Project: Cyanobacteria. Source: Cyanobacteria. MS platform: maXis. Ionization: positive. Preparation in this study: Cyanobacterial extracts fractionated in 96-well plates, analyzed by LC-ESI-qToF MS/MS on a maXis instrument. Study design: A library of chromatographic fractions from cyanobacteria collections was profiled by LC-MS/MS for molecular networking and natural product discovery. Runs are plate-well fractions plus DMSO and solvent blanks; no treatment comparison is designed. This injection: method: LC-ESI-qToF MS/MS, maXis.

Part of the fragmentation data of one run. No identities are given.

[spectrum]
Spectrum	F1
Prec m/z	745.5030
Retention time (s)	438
  Peak m/z     Height
  180.0399         82
  273.1513         83
  293.9964         91
  305.2155         85
  312.1701         85
  313.1695         92
  314.8481         96
  327.1930        119
  336.1552         91
  338.1833        117
  339.1920        366
  340.2000        178
  354.3957         89
  367.2210        201
  371.1679         92
  379.6936         83
  385.2350       1000
  386.2382        337
  401.2281        140
  405.2544        103
  418.9700         94
  430.9037         83

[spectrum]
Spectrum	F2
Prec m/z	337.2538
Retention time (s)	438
  Peak m/z     Height
  122.0587         58
  161.1327         78
  164.1215         71
  166.9869         67
  175.0939         71
  178.7815         61
  180.1100         95
  192.1116        124
  193.1270         58
  209.1140         64
  230.1260         68
  233.0091         59
  233.1207         58
  235.1298       1000
  236.1303        156
  249.1470         98
  263.1498         58
  280.9151         62
  319.2213         74
  329.1638         65
  335.1629         65
  335.2178         75

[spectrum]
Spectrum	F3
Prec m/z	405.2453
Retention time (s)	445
  Peak m/z     Height
  133.1049         70
  135.1193         70
  143.0825         63
  194.1289         59
  223.1246         59
  226.8656         63
  235.1290        302
  236.1319         92
  266.1711         67
  273.0825         74
  292.1692         74
  296.1675         61
  319.2253         60
  335.6995         80
  337.2352       1000
  338.2355        245
  340.2215         72
  346.6573         79
  349.2261         74
  359.2199        374
  359.2606         64
  360.2169        110

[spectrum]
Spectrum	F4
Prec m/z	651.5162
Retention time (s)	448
  Peak m/z     Height
  192.2183         41
  235.1293        752
  236.1300        133
  305.1771         41
  319.2206         68
  337.2352       1000
  338.2407        251
  339.1647         48
  339.2488         49

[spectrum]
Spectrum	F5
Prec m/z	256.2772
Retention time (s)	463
  Peak m/z     Height
   92.8815        419
   97.1079        407
  100.0899        500
  107.0871        488
  117.8437        407
  130.1232        523
  139.1463        523
  140.8181        500
  144.1390        628
  150.8628        442
  169.0096        430
  172.1181        512
  186.1120       1000
  189.1610        488
  193.1218        512
  194.1049        651
  195.1377        465
  198.9285        512
  211.1322        546
  214.9271        593
  239.1404        442
  254.2488        419

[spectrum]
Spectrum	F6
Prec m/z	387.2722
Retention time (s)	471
  Peak m/z     Height
  135.0771         94
  178.0926        106
  181.0839        115
  191.1043         86
  203.1004         78
  203.9815         62
  209.1385         66
  217.1207        325
  219.0959         80
  221.1138         86
  257.1500         92
  258.1584        993
  259.1664         87
  275.1611        204
  287.1610         81
  299.1621       1000
  300.1662        268
  310.1619         65
  329.2435         62
  339.1923         85
  369.2372        166
  385.2310        117

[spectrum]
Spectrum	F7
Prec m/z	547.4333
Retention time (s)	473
  Peak m/z     Height
  111.0462         85
  191.1023         70
  211.0740         63
  231.1053         63
  233.1186         65
  249.1430         63
  255.1344         74
  287.1435         66
  293.1792       1000
  294.1846        202
  298.1842         73
  299.1954         65
  311.1908        431
  312.1904        123
  329.2013        123
  330.2096         79
  339.1498         85
  412.8046         84
  481.2642         76
  507.8711         65
  545.3587        104
  545.4057         68

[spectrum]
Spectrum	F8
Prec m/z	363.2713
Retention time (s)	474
  Peak m/z     Height
  156.0443        185
  175.1081        240
  185.0326        168
  194.1351        212
  199.0291        154
  223.1261        226
  226.9558        187
  234.1577        895
  235.1296        534
  235.1614        303
  240.1441        162
  245.1538        198
  247.1601        237
  261.1449        218
  263.1558        240
  275.1603       1000
  276.1672        490
  293.1669        157
  345.2409        220
  346.2458        383
  360.2449        157
  361.2323        336

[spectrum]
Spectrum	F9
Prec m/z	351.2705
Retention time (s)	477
  Peak m/z     Height
  100.0718        128
  111.1301         97
  149.1928         88
  153.0558         79
  165.9855         92
  166.0907         86
  180.1066         92
  248.1321         90
  249.1462       1000
  250.1489         92
  256.8445         90
  263.2081         84
  272.1357        103
  286.1463         88
  291.1538         82
  307.1480         92
  307.2003         88
  333.2375        119
  335.2251        103
  340.1402         81
  349.1851        405
  349.6571         97

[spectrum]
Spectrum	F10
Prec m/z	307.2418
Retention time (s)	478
  Peak m/z     Height
  105.0700        195
  107.0849        195
  135.1120        226
  150.1422        185
  179.1409        205
  214.9282        190
  217.1777        226
  235.0703        221
  239.1306        231
  244.1515        200
  247.0959        226
  249.2623        215
  259.2419        400
  261.0716        185
  266.9243        190
  279.1102        251
  284.1465        297
  287.1704        195
  291.2385        303
  305.0447        205
  305.1593       1000
  305.2069        318

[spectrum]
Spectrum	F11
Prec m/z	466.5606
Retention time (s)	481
  Peak m/z     Height
  129.9731        658
  136.0389        565
  166.1213        447
  173.0746        459
  178.0944        482
  179.1115        506
  185.1734        447
  261.1423        635
  261.9051        529
  270.9680        541
  275.1577       1000
  279.8920        459
  282.1406        506
  283.1744        635
  322.2177        518
  346.2415        494
  369.2068        459
  400.1816        623
  427.7938        588
  449.3435        506
  463.7799        823
  464.2986        565

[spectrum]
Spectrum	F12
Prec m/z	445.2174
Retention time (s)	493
  Peak m/z     Height
  125.0897        364
  127.1436        336
  208.1066        364
  211.0193        327
  243.9497        439
  253.0441        336
  261.1459        477
  264.9222        523
  266.7003        411
  287.0966        364
  324.1752        542
  359.1923        364
  360.0301        411
  367.2826        420
  369.0697        336
  369.1997        439
  385.2475        514
  387.7515        411
  404.1133        477
  404.8657        355
  440.2280        355
  443.3300       1000

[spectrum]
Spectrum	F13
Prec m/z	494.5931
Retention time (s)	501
  Peak m/z     Height
  131.0831        328
  226.9479        657
  241.1359        358
  266.1323        388
  286.8948        343
  288.9239       1000
  296.1985        313
  355.1100        724
  357.1516        313
  373.2072        328
  382.7523        328
  430.2024        358
  430.2478        373
  444.1859        500
  445.1793        530
  446.1862        321
  447.1919        321
  450.8777        358
  455.8737        358
  491.7887        575
  492.3008        440
  492.5626        336

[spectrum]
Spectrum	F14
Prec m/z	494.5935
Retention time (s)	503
  Peak m/z     Height
  130.1573        389
  143.0303        336
  150.0963        310
  164.9184        425
  219.1096        416
  226.9467       1000
  229.2129        354
  267.1267        319
  270.3108        912
  283.9495        310
  288.9247        425
  303.1195        354
  355.1107        549
  356.1181        469
  357.1205        505
  376.4052        469
  401.1629        372
  415.1786        407
  425.0089        407
  436.0631        416
  445.1926        575
  460.8118        372

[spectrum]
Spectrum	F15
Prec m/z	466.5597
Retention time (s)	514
  Peak m/z     Height
  121.1000        800
  149.0990        800
  181.0723        815
  194.9265        769
  197.0244        661
  217.1049        723
  235.1296        954
  242.9284        646
  243.2914        785
  263.2343       1000
  266.2133        815
  267.1265        569
  317.1302        554
  327.9308        615
  328.7025        569
  330.9124        615
  356.2492        785
  380.8155        969
  399.2053        585
  428.1777        569
  445.2913        569
  454.1837        569

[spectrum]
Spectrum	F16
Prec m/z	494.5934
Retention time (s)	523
  Peak m/z     Height
   99.0810        351
  173.0777        336
  226.9536        586
  240.2620        367
  242.2837       1000
  270.3145        344
  280.1692        390
  285.1613        273
  288.9203        695
  315.1841        281
  318.9546        383
  350.2422        344
  356.8946        305
  359.2192        312
  373.2301        406
  374.9391        305
  424.8954        273
  427.3053        351
  437.2398        578
  451.2917        320
  453.0776        312
  491.5899        281

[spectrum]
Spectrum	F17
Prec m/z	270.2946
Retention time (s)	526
  Peak m/z     Height
   72.9167        641
  125.9838        656
  134.0225        734
  140.0538        703
  145.1201       1000
  148.0767        594
  190.0749        687
  193.1188        641
  195.1347        875
  207.2122        641
  228.2372        766
  235.1193        828
  242.8443        828
  251.1986        985
  254.8645        687

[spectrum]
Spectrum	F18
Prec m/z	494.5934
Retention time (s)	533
  Peak m/z     Height
  220.9366        459
  226.9494        518
  233.1311        529
  267.1524        659
  271.3225        600
  280.3156        541
  288.9171       1000
  289.9160        565
  337.6932        553
  356.3505        506
  356.9122        742
  371.1527        541
  410.9514        541
  411.0966        447
  412.2960        506
  414.3999        541
  428.9191        447
  430.7676        600
  430.8998        506
  461.3027        459
  492.4504        471
  492.5462        647

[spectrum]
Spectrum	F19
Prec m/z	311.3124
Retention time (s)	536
  Peak m/z     Height
   97.1067        349
  111.1148        467
  121.0975        302
  123.1151        574
  125.1297        278
  132.1558        331
  136.1156        325
  137.1310        509
  151.1461        591
  165.1609        378
  167.1773        408
  179.1676        284
  229.2216        302
  235.1329        349
  249.2552        402
  261.1071        290
  263.1660        296
  267.2670       1000
  268.2643        408
  294.2872        302
  304.0688        349
  309.1324        414

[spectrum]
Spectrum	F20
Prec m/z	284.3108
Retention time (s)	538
  Peak m/z     Height
   95.0845        869
   97.0939        640
   97.1233        623
  102.0903        672
  126.8563        968
  132.0139        656
  157.8544        689
  160.0372        721
  167.1488        721
  177.1247        804
  178.9756        721
  187.8368        656
  195.1816        935
  198.2184        754
  218.9791       1000
  223.2375        820
  226.2059        837
  229.1608        689
  247.2465        853
  250.1773        656
  266.2611        623
  282.2798        935

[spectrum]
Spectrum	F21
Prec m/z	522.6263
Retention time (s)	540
  Peak m/z     Height
  305.2460        852
  315.8511        705
  364.2825        688
  409.6683        623
  486.7991        787
  515.0582        705
  519.8161        738
  520.2654        754
  520.5842       1000

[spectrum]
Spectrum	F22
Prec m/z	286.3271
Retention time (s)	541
  Peak m/z     Height
  184.8972        194
  188.1233        229
  192.9941        204
  213.1142        249
  220.9363        194
  230.1953        194
  235.1037        284
  242.8997        174
  247.8878        174
  267.0607        199
  268.2654        214
  268.3077        199
  269.2899        214
  284.2944       1000
  284.3324        368

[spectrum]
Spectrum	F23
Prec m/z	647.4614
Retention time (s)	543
  Peak m/z     Height
  140.1197        941
  152.0479        809
  158.9674        721
  184.0918        618
  225.0672        721
  241.1445        632
  266.1122        824
  279.1169        632
  313.2748        662
  364.2108        706
  365.1352        691
  371.6891        838
  376.8831        647
  407.2435       1000
  417.2116        750
  445.3324        662
  447.2401       1000
  460.2639        765
  475.3027        662
  491.3329        676
  549.3395        912
  644.4929        691

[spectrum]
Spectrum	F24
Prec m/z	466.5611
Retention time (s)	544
  Peak m/z     Height
   97.0626        806
  175.1071        514
  203.0615        542
  214.2577        639
  214.9779        653
  242.2861        833
  262.9249        542
  270.3101        597
  273.1313        556
  275.8878        542
  293.0721        542
  299.2436        639
  334.1800        528
  353.1788        597
  363.3871        597
  365.1695        639
  425.0283        514
  429.2730        625
  435.9040        556
  447.8137        542
  448.8166        528
  463.2917       1000

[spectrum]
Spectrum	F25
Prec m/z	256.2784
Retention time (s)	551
  Peak m/z     Height
  115.9606        729
  131.0006        813
  149.0055        813
  155.1630        729
  157.0927        865
  179.1355        712
  182.0587        593
  188.0934        763
  189.9622        712
  191.0417        593
  193.1601        695
  201.0049        695
  201.8608        712
  206.0929       1000
  210.2160        780
  211.0941        627
  212.9807        644
  214.8202        983
  222.1328        813
  223.1365        763
  240.2675        813
  253.9088        797

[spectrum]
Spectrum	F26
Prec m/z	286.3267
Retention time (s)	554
  Peak m/z     Height
   97.1058        518
  141.1677        402
  146.1168        357
  174.1001        402
  197.0465        384
  220.9363        410
  224.1397        446
  230.8605        321
  243.8969        375
  255.1187        384
  265.9273        321
  266.2747        410
  268.2977        384
  269.3001        366
  282.7931        446
  284.2005        437
  284.2951       1000
  284.3298        473

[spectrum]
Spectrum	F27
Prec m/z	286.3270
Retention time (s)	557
  Peak m/z     Height
   97.1037        398
  113.1383        379
  123.1141        388
  135.0795        456
  151.9030        437
  155.1084        466
  197.0321        427
  207.0796        379
  220.9345        388
  222.8689        495
  229.2903        505
  268.3028        349
  281.7794        505
  281.8930        534
  284.2958       1000
  284.3317        369

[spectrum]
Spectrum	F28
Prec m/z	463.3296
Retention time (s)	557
  Peak m/z     Height
  120.9902        656
  126.9639        607
  135.0494        656
  205.0842        508
  214.2546        656
  226.9548        689
  242.2921       1000
  266.1800        574
  270.3130        607
  303.1461        820
  313.8136        640
  330.9097        771
  332.2868        689
  365.1452        574
  385.2271        640
  390.7544        689
  395.1096        590
  398.3084        623
  406.8294        754
  431.8369        869
  443.2722        640

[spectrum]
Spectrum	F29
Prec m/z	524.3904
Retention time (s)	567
  Peak m/z     Height
  214.9955         81
  233.1126         62
  237.0304         76
  238.9093         76
  239.2262         54
  243.1731         54
  260.2492         91
  273.2038         62
  288.9259         61
  336.1768         71
  404.9136         49
  453.8365         62
  460.1616         49
  462.3671         59
  478.8194         62
  487.8367         61
  503.0971         58
  521.3142         49
  521.5880         49
  522.4036         78
  522.5939       1000

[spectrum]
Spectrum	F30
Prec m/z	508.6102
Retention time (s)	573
  Peak m/z     Height
  133.1047        823
  186.0818        725
  226.9483        902
  228.8779        725
  256.2960        784
  284.3417        608
  311.9131        804
  373.8447        921
  376.1879        686
  423.1552        725
  438.2380        686
  442.1421        725
  477.4267        784
  493.2757        804
  505.3324       1000

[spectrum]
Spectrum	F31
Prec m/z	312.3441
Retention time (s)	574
  Peak m/z     Height
  100.0438        645
  148.8064        632
  158.9640        619
  164.8514        553
  174.8964        632
  178.9970        579
  186.8862        605
  238.2266        553
  249.9130        737
  272.0993        553
  272.2799        579
  277.2612        553
  290.0000        645
  295.1982        553
  309.2999        500
  310.2491        500
  310.3064       1000

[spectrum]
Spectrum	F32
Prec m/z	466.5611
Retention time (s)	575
  Peak m/z     Height
   87.9035        571
  125.1430        635
  128.9473        651
  158.9942        571
  242.2802       1000
  296.7013        635
  315.0172        794
  323.2295        651
  330.9281        746
  351.2439        651
  356.1695        762
  364.7387        682
  375.1462        587
  399.2585        730
  400.0144        889
  400.8069        667
  436.9016        698
  438.2629        841
  442.1461        698
  448.0030        682
  463.2677        587
  463.7864        762

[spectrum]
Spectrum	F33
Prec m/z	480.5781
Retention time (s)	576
  Peak m/z     Height
  132.9944        800
  135.0611        782
  220.0496        673
  239.1490        727
  242.2830        800
  256.9048       1000
  276.0266        746
  305.2636        837
  305.8620        946
  323.0220        727
  358.2646        673
  400.2453        709
  434.8241        727
  442.4307        636
  464.5217        746
  465.3542        636
  478.5488        582

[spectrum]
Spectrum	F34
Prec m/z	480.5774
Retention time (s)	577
  Peak m/z     Height
  116.0549        573
  140.9713        549
  158.9641        536
  177.1142        719
  207.0483        488
  228.2730       1000
  242.2799        719
  247.0520        500
  257.3005        512
  268.0471        524
  284.3310        561
  349.3070        622
  413.2655        512
  437.1387        585
  441.2986        390
  449.8752        427
  450.4115        524
  478.3618        451
  478.5207        402

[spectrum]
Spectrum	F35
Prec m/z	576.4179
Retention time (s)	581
  Peak m/z     Height
  226.9402        530
  247.1305       1000
  249.1965        603
  303.8920        515
  305.1701        647
  311.2634        809
  333.1805        677
  356.9214        647
  365.1269        677
  371.1754        735
  388.8573        662
  395.1934        515
  410.4872        603
  450.2810        530
  460.8834        618
  474.4703        515
  492.2423        589
  573.1685        559
  573.4690        530
  574.3269        823
  574.3994        779
  574.8795        662

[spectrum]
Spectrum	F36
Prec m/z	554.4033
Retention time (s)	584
  Peak m/z     Height
  188.1016        500
  210.1109        719
  214.1441        563
  280.1148        448
  283.1578        417
  291.2045        438
  304.9474        542
  311.2877        500
  314.8795        427
  372.2379        417
  476.4053        427
  487.8716        448
  495.9845        469
  524.3503        469
  544.8535        500
  551.3537        448
  551.8299        479
  551.8826        563
  552.3505        677
  552.3954       1000
  552.6343        469
  552.7138        458

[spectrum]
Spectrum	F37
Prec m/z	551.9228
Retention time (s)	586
  Peak m/z     Height
   91.0644        769
  136.1203        885
  144.0839        750
  208.9112       1000
  226.9522        846
  235.0155        827
  237.1285        865
  252.2690        885
  280.8820        808
  288.9270        750
  330.7365        827
  342.1951        865
  414.8777        827
  417.2402        943
  471.9809        769
  474.0628        788
  486.3566        808
  487.4105        769
  490.3014        750
  504.1691        769
  543.3823        846
  549.3599        943

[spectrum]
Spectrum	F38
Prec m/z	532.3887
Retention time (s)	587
  Peak m/z     Height
  124.0812        446
  166.0882        430
  183.1024        488
  184.8871        347
  203.1723        372
  226.9575        744
  261.9248        413
  292.1192        372
  362.9247        347
  380.2832        471
  465.3156        347
  465.7371        380
  466.7899        364
  471.3588        372
  521.3538        364
  521.3884        802
  522.8618        430
  529.3701        736
  529.8864       1000
  530.2730        364
  530.3195        669
  530.8705        405

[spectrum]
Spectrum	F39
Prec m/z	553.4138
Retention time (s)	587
  Peak m/z     Height
  132.9877        248
  138.0637        376
  171.1298        302
  207.1005        282
  214.1502        342
  215.0919        309
  239.0602        295
  243.1764        423
  261.1138        269
  262.8629        302
  276.1526        322
  302.2569        282
  347.9067        248
  371.0989        262
  420.8745        295
  452.1794        248
  510.6516        322
  537.9961        295
  550.3309        309
  550.5457        255
  550.6288        470
  551.3642       1000

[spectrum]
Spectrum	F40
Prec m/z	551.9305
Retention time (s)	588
  Peak m/z     Height
  127.0539        852
  154.9774        639
  199.1221        705
  225.1062        705
  243.1685       1000
  254.2740        804
  276.9469        672
  283.0978        689
  301.2163        672
  304.2878        672
  310.3513        771
  429.1951        623
  430.8954        689
  464.5138        721
  480.8556        656
  488.2943        705
  525.2830        771
  537.0087        852
  538.0007        721
  543.8837        639
  549.6121       1000
  549.8315        623

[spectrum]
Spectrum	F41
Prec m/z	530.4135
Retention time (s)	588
  Peak m/z     Height
  128.9498        537
  158.9681        552
  175.1310        881
  180.1040        716
  184.8908        552
  188.1038        851
  226.9496        836
  243.9435        761
  252.8732        597
  263.2373        582
  347.7805        686
  352.3605        642
  395.2260        925
  395.7397       1000
  430.9450        791
  442.3267        552
  461.3281        627
  522.3659        597
  527.3676        582
  527.4087        582
  528.3826        612
  528.5369        881

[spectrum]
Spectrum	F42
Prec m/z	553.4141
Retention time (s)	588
  Peak m/z     Height
  162.9408        658
  195.1459        842
  223.0774        539
  224.0683        658
  226.9553       1000
  239.0848        552
  274.2510        526
  282.3249        855
  336.7428        645
  362.9285       1000
  397.3011        579
  408.8680        605
  466.7985        684
  505.0545        539
  509.4156        631
  520.3347        710
  532.6731        697
  543.8930        539
  544.3804        658
  545.3235        645
  550.6086        697
  551.3481        894

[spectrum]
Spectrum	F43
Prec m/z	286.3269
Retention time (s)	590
  Peak m/z     Height
   97.1017        404
  111.1132        606
  117.0561        500
  120.1052        660
  125.1295        447
  135.0633        436
  138.9065        521
  165.1555        404
  177.1671        553
  201.1967        574
  217.0778        383
  220.9297        362
  227.9693        479
  232.8479        383
  233.2094        458
  243.9772        447
  250.2118        425
  269.2539        510
  270.2115        372
  284.2902        606
  284.3250       1000

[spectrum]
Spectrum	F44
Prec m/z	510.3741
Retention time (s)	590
  Peak m/z     Height
  178.1220         91
  209.0834         67
  242.9276         78
  253.2114         91
  271.3184         73
  308.8938         82
  309.2227        119
  311.3155         78
  313.2744         75
  325.7961         73
  329.2393        101
  333.1798         67
  387.2649         69
  397.7763         88
  441.1545         67
  474.3045         93
  500.3503         90
  507.8167         69
  507.8750         76
  508.3215         75
  508.5803       1000
  508.8711         95

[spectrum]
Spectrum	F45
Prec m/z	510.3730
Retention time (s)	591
  Peak m/z     Height
  178.1113         43
  210.1322         42
  226.9472         89
  373.2133         44
  373.7276         41
  462.4775         43
  485.4392         45
  499.3477         47
  507.3071         72
  507.5698         63
  507.8052         52
  508.3327         92
  508.3670         45
  508.5793       1000

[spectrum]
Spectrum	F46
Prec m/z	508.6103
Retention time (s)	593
  Peak m/z     Height
  158.9614        807
  186.1196        631
  188.0795        649
  200.8693        701
  210.1148        701
  226.9547        719
  239.9897       1000
  268.1088        894
  270.3157        754
  336.8077        684
  343.2591        649
  346.8042        877
  358.0156        772
  371.1599        631
  373.2056        824
  378.2204        789
  397.2366        631
  414.2649        701
  417.2434        824
  419.0666        701
  453.7835        701
  505.3345        719

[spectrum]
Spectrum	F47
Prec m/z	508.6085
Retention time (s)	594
  Peak m/z     Height
  177.1059        494
  187.9129        544
  203.0099        481
  256.2603        570
  256.2954        456
  270.3126        481
  282.3105        671
  318.7967        532
  336.2451        633
  360.8374        671
  371.1509        456
  385.3751        671
  398.2205        506
  442.8443        481
  443.4560        557
  462.1732        481
  474.2911        494
  490.5379        810
  493.5442        570
  505.2495        519
  506.3192        506
  506.5589       1000

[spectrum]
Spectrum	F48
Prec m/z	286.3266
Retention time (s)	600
  Peak m/z     Height
   71.9646        147
  108.0901        121
  124.1164        139
  125.1340        168
  137.1250        112
  149.1391        121
  153.1664        162
  164.1086        142
  182.1687        133
  219.2084        153
  220.9064        118
  220.9357        227
  227.2067        124
  238.2195        189
  243.9026        139
  244.1016        153
  244.8827        115
  255.2264        115
  261.8888        121
  278.3491        121
  284.2631        174
  284.2931       1000

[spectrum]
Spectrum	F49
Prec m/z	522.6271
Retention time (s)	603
  Peak m/z     Height
  158.9694        631
  173.0723        424
  184.8929        913
  185.8866        337
  226.9614        815
  250.8803        380
  258.2820        457
  270.3226        511
  271.3192        609
  286.3149        391
  298.3427        532
  320.8679        500
  326.9943        391
  328.8322        543
  384.9626        489
  386.8861        457
  388.8301        435
  439.1975        435
  453.3060        478
  455.2997        435
  520.3906        315
  520.5750       1000

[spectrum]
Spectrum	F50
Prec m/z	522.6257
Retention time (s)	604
  Peak m/z     Height
   75.9539        563
  184.8908        479
  226.9431        648
  231.2082        619
  254.2992        958
  268.2462        493
  271.3150        901
  306.9003        634
  320.8633        788
  335.2542        535
  340.7754        521
  371.1561        493
  381.2965        507
  388.8584        859
  442.1506        507
  456.8224        521
  486.2863        535
  504.7500        493
  506.4595        521
  520.2344        577
  520.5791       1000

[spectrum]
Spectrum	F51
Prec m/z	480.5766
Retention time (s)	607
  Peak m/z     Height
  228.2727        317
  229.2698        252
  242.2818        309
  243.2881        273
  270.3209        302
  271.3204        410
  272.8915        295
  311.0564        281
  343.1310        288
  353.2016        302
  372.8261        302
  412.1584        324
  413.2668       1000
  414.2722        396
  478.2652        367
  478.7283        360

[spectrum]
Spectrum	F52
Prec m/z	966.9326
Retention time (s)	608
  Peak m/z     Height
  158.9638         63
  226.9496         73
  283.8987         59
  294.9371         62
  296.9898         52
  315.1095         66
  362.9272         81
  407.2520         77
  414.2539         61
  439.0764         67
  493.4178         59
  493.5540         63
  494.5663       1000
  495.2995        415
  495.5701        372
  495.9275         57
  496.3040        152
  496.5792        268
  497.3171         73
  510.2066         55
  536.3264         54
  896.2733         73

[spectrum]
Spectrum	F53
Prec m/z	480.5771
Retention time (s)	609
  Peak m/z     Height
   98.0927        397
  146.9188        405
  216.9226        339
  222.0260        322
  240.2675        355
  242.2817        504
  242.9247        331
  302.1768        446
  303.2606        438
  354.3726        364
  401.2213        355
  410.2811        380
  412.8286        389
  413.2723       1000
  416.2769        355
  423.0650        331
  435.2350        438
  443.4191        339
  455.9062        339
  471.1549        372
  477.3510        322
  478.4053        446

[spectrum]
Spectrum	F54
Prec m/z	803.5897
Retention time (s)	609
  Peak m/z     Height
  154.0445         73
  158.9643         56
  171.0046         76
  226.9495        203
  264.9186         56
  282.2977         67
  301.1433         52
  302.1380         63
  303.1462         51
  305.1767         58
  347.6575         51
  410.4833         56
  413.2658       1000
  414.2648        305
  430.9197         82
  436.9098         54
  437.1511         58
  466.5183         52
  467.5481         94
  476.3747         54
  567.8819         55
  799.4835         52

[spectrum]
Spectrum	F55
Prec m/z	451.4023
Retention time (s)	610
  Peak m/z     Height
  180.0742        460
  205.0884        504
  226.9518        389
  261.0168        398
  267.7962        372
  289.2447        442
  299.1675        319
  317.0124        398
  322.3426        363
  372.2799        389
  385.2311        336
  407.2391        345
  413.2665       1000
  414.2674        266
  425.1632        496
  448.2387        345
  449.1885        663
  449.2233        389
  449.2711        274

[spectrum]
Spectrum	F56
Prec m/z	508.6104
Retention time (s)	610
  Peak m/z     Height
  133.0816        554
  135.0518        730
  226.9458        595
  256.2990        514
  270.3203        514
  294.9452        500
  323.9632        730
  359.7954        662
  361.7913        581
  374.8994        636
  375.9560        730
  387.2728        608
  413.2610        703
  414.7595        500
  439.1422        554
  441.2592        595
  468.3382        554
  488.4121        568
  490.3272        554
  494.7704        608
  506.3234        500
  506.5647       1000

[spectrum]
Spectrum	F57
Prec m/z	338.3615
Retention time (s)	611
  Peak m/z     Height
   97.1037        370
  111.1132        285
  121.1008        261
  123.1141        267
  128.1060        333
  128.1237        249
  136.1201        303
  156.1373        285
  158.1696        327
  171.1633        255
  177.1724        303
  198.1920        382
  209.1928        321
  225.2222        297
  233.2216        303
  243.0269        249
  283.9316        309
  295.0477        297
  303.3033        576
  304.3059        388
  321.3094       1000
  336.3270        358

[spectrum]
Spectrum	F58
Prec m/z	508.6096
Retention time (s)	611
  Peak m/z     Height
   90.9769        491
  158.9639        380
  221.9429        324
  226.9552        269
  234.0795        472
  250.1143        407
  254.2821        306
  256.3064        333
  266.1735        472
  281.0383        481
  284.8479        398
  292.9116        426
  303.9644        361
  306.8946       1000
  331.0727        574
  369.9680        361
  381.1057        407
  405.0772        361
  439.1459        278
  453.7668        343
  506.5595        657

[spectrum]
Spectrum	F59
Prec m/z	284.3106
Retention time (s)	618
  Peak m/z     Height
  109.1024       1000
  202.8633        623
  215.0569        853
  218.9000        574
  237.2242        902
  238.2485        770
  241.8747        590
  252.2091        672
  265.2527        738
  266.2820        492

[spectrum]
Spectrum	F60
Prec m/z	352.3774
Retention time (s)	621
  Peak m/z     Height
  137.0066        238
  139.0713        213
  154.9801        390
  209.0957        299
  216.9232        268
  226.1378        281
  226.9559        329
  236.9206        329
  240.9505        256
  282.8338        335
  287.1779        238
  310.3517        262
  311.1305        250
  314.1931       1000
  315.1629        299
  318.1590        219
  349.1853        268
  350.1894        293
  350.2386        232
  350.2697        262
